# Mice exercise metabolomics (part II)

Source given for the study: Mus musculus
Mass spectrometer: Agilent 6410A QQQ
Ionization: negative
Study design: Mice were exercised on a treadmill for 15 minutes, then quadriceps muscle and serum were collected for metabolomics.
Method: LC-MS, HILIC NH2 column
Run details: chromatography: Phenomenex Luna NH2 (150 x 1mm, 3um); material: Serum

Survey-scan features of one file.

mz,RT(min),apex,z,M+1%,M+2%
292.895,23.49,2.9e3,-,-,-
247.045,23.55,3.4e3,-,-,-
255.235,23.55,2.7e3,-,-,-
258.925,23.59,8.9e3,-,-,-
173.961,23.62,2.3e3,-,-,-
255.238,23.67,2.7e3,-,-,-
257.927,23.75,2.6e3,-,-,-
247.046,23.79,3.3e3,-,-,-
337.900,23.79,2.3e3,-,-,-
474.846,23.79,2.2e3,-,-,-
154.950,23.80,1.1e4,-,-,-
292.894,23.80,3.0e3,-,-,-
136.939,23.85,3.2e3,-,-,-
233.927,23.89,3.4e3,-,-,-
210.935,23.92,5.8e3,-,-,-
154.953,23.97,1.0e4,-,-,-
173.964,24.00,2.2e3,-,-,-
258.924,24.04,9.2e3,-,-,-
207.076,24.05,6.1e3,-,-,-
257.932,24.05,2.2e3,-,-,-
233.926,24.07,3.4e3,-,-,-
173.960,24.09,2.8e3,-,-,-
330.927,24.10,3.0e3,-,-,-
364.892,24.12,2.6e3,-,-,-
287.915,24.12,2.5e3,-,-,-
175.047,24.24,1.1e4,-,-,-
336.902,24.25,8.2e3,-,-,-
292.898,24.27,3.3e3,-,-,-
286.920,24.30,1.1e4,-,-,-
154.955,24.30,1.0e4,-,-,-
255.241,24.30,2.5e3,-,-,-
208.943,24.34,1.2e4,-,-,-
336.906,24.34,7.9e3,-,-,-
257.930,24.35,2.1e3,-,-,-
233.932,24.44,3.1e3,-,-,-
330.926,24.45,3.5e3,-,-,-
173.963,24.47,2.5e3,-,-,-
310.906,24.47,2.3e3,-,-,-
208.943,24.50,1.3e4,-,-,-
286.921,24.50,1.1e4,-,-,-
175.052,24.50,9.4e3,1,14,-
314.914,24.50,2.2e3,-,-,-
232.929,24.54,2.0e4,-,-,-
210.936,24.64,5.6e3,-,-,-
335.906,24.64,2.5e3,-,-,-
247.048,24.65,3.4e3,1,18,-
207.074,24.67,6.8e3,1,14,10
312.912,24.69,5.5e3,1,24,-
364.893,24.69,2.8e3,-,-,-
288.914,24.70,5.5e3,-,-,-
136.942,24.70,3.6e3,-,-,-
286.915,24.72,1.2e4,-,-,-
292.899,24.74,3.0e3,-,-,-
208.938,24.79,1.4e4,-,-,-
234.929,24.79,3.1e3,-,-,-
474.846,24.79,2.5e3,-,-,-
336.902,24.80,8.3e3,-,-,-
257.929,24.84,2.5e3,-,-,-
292.895,24.85,3.3e3,-,-,-
173.963,24.85,2.6e3,-,-,-
311.915,24.85,2.1e3,-,-,-
257.926,24.87,2.2e3,-,-,-
234.926,24.90,3.2e3,-,-,-
233.929,24.95,3.8e3,-,-,-
154.952,24.99,1.2e4,-,-,-
257.930,24.99,2.3e3,-,-,-
310.906,25.02,2.4e3,-,-,-
440.876,25.02,2.1e3,1,35,-
154.949,25.10,1.1e4,-,-,-
234.928,25.17,3.3e3,-,-,-
154.953,25.20,1.2e4,-,-,-
233.930,25.20,3.3e3,-,-,-
172.963,25.22,2.0e4,1,13,-
207.075,25.22,6.1e3,-,-,-
474.846,25.25,2.1e3,-,-,-
292.894,25.27,3.2e3,-,-,-
286.917,25.29,1.2e4,-,-,-
288.911,25.29,4.8e3,-,-,-
337.903,25.29,2.3e3,-,-,-
210.938,25.30,5.6e3,-,-,-
232.930,25.32,2.0e4,-,-,-
175.047,25.32,1.0e4,-,-,-
207.073,25.34,6.0e3,-,-,-
292.897,25.34,3.0e3,-,-,-
174.962,25.40,2.5e3,-,-,-
292.896,25.45,2.9e3,1,22,-
288.912,25.49,5.8e3,-,-,-
210.937,25.50,5.8e3,-,-,-
247.046,25.50,3.5e3,-,-,-
255.235,25.52,2.9e3,-,-,-
233.927,25.54,3.9e3,-,-,-
173.960,25.55,2.5e3,-,-,-
257.927,25.55,2.3e3,-,-,-
232.927,25.62,2.0e4,-,-,-
312.911,25.62,5.6e3,-,-,-
175.051,25.65,1.1e4,-,-,-
257.931,25.65,2.2e3,-,-,-
335.907,25.67,2.2e3,-,-,-
233.926,25.69,3.6e3,-,-,-
314.913,25.74,2.4e3,-,-,-
257.926,25.75,2.1e3,-,-,-
310.907,25.79,2.1e3,-,-,-
396.868,25.80,4.0e3,-,-,-
172.960,25.82,2.2e4,-,-,-
257.931,25.84,2.3e3,-,-,-
173.961,25.87,2.8e3,-,-,-
474.846,25.90,2.2e3,-,-,-
292.894,25.92,3.2e3,-,-,-
330.922,25.94,3.7e3,-,-,-
288.917,25.95,5.3e3,-,-,-
154.954,25.99,1.2e4,-,-,-
174.959,26.00,2.6e3,-,-,-
247.049,26.02,3.9e3,-,-,-
233.929,26.07,3.6e3,-,-,-
255.238,26.09,3.0e3,-,-,-
232.929,26.10,2.0e4,-,-,-
136.941,26.17,3.9e3,-,-,-
337.902,26.22,2.3e3,-,-,-
258.925,26.24,1.0e4,1,18,-
286.916,26.25,1.2e4,-,-,-
335.906,26.27,2.5e3,-,-,-
257.928,26.34,2.8e3,-,-,-
336.902,26.42,8.8e3,-,-,-
330.922,26.44,3.8e3,-,-,-
234.927,26.44,3.2e3,-,-,-
966.001,26.47,6.1e3,-,-,-
210.936,26.52,6.6e3,-,-,-
172.962,26.55,2.2e4,-,-,-
288.914,26.55,5.8e3,-,-,-
257.934,26.57,2.3e3,-,-,-
258.930,26.62,8.9e3,-,-,-
172.967,26.65,2.4e4,-,-,-
232.934,26.65,2.1e4,-,-,-
286.921,26.65,1.2e4,1,16,-
136.946,26.65,3.5e3,-,-,-
174.966,26.65,2.8e3,-,-,-
396.875,26.65,2.6e3,-,-,-
154.957,26.67,1.3e4,-,-,-
330.926,26.67,3.8e3,-,-,-
233.933,26.67,3.3e3,-,-,-
259.931,26.67,2.1e3,-,-,-
336.904,26.70,6.0e3,-,-,-
234.930,26.70,3.3e3,-,-,-
297.828,26.72,2.1e3,1,20,-
258.927,26.74,8.7e3,-,-,-
172.964,26.77,2.5e4,-,-,-
154.953,26.77,1.4e4,-,-,-
364.894,26.79,2.9e3,-,-,-
174.962,26.80,2.6e3,-,-,-
136.943,26.84,3.7e3,-,-,-
233.931,26.84,3.7e3,-,-,-
208.947,26.87,1.9e4,-,-,-
154.959,26.87,1.3e4,-,-,-
336.911,26.87,4.5e3,-,-,-
249.041,26.89,2.9e3,-,-,-
310.908,26.89,2.2e3,-,-,-
207.082,26.92,1.0e4,-,-,-
210.939,26.94,8.7e3,1,12,-
487.289,26.94,3.4e3,-,-,-
503.283,26.94,2.6e3,-,-,-
297.831,26.94,2.5e3,-,-,-
433.301,26.94,2.4e3,-,-,-
257.825,26.94,2.4e3,-,-,-
286.918,26.95,1.3e4,-,-,-
234.929,26.95,3.5e3,1,18,-
235.189,26.95,2.8e3,-,-,-
176.054,26.95,2.3e3,-,-,-
255.829,26.95,2.1e3,-,-,-
235.193,26.99,3.0e3,-,-,-
119.036,26.99,2.1e3,-,-,-
288.918,27.00,6.6e3,1,15,-
209.942,27.00,2.2e3,-,-,-
232.937,27.04,2.2e4,-,-,-
227.211,27.04,3.2e3,1,23,-
281.261,27.04,2.3e3,-,-,-
247.053,27.05,6.6e3,-,-,-
233.937,27.05,3.8e3,-,-,-
255.834,27.05,2.2e3,-,-,-
208.941,27.07,1.9e4,-,-,-
255.240,27.07,7.7e3,1,18,-
286.917,27.09,1.3e4,-,-,-
286.924,27.10,1.4e4,-,-,-
248.980,27.12,2.3e4,-,-,-
175.055,27.15,1.6e4,-,-,-
210.944,27.15,8.7e3,-,-,-
283.275,27.15,3.0e3,-,-,-
207.082,27.17,9.7e3,-,-,-
234.935,27.17,3.5e3,-,-,-
210.937,27.24,8.5e3,-,-,-
288.916,27.24,6.1e3,-,-,-
234.929,27.24,3.0e3,-,-,-
287.918,27.25,2.3e3,-,-,-
232.929,27.27,2.1e4,-,-,-
172.963,27.27,1.5e4,-,-,-
330.929,27.29,2.2e3,-,-,-
154.956,27.32,7.7e3,-,-,-
233.932,27.32,3.6e3,-,-,-
330.924,27.34,2.2e3,-,-,-
232.935,27.37,2.0e4,-,-,-
194.917,27.39,2.8e3,-,-,-
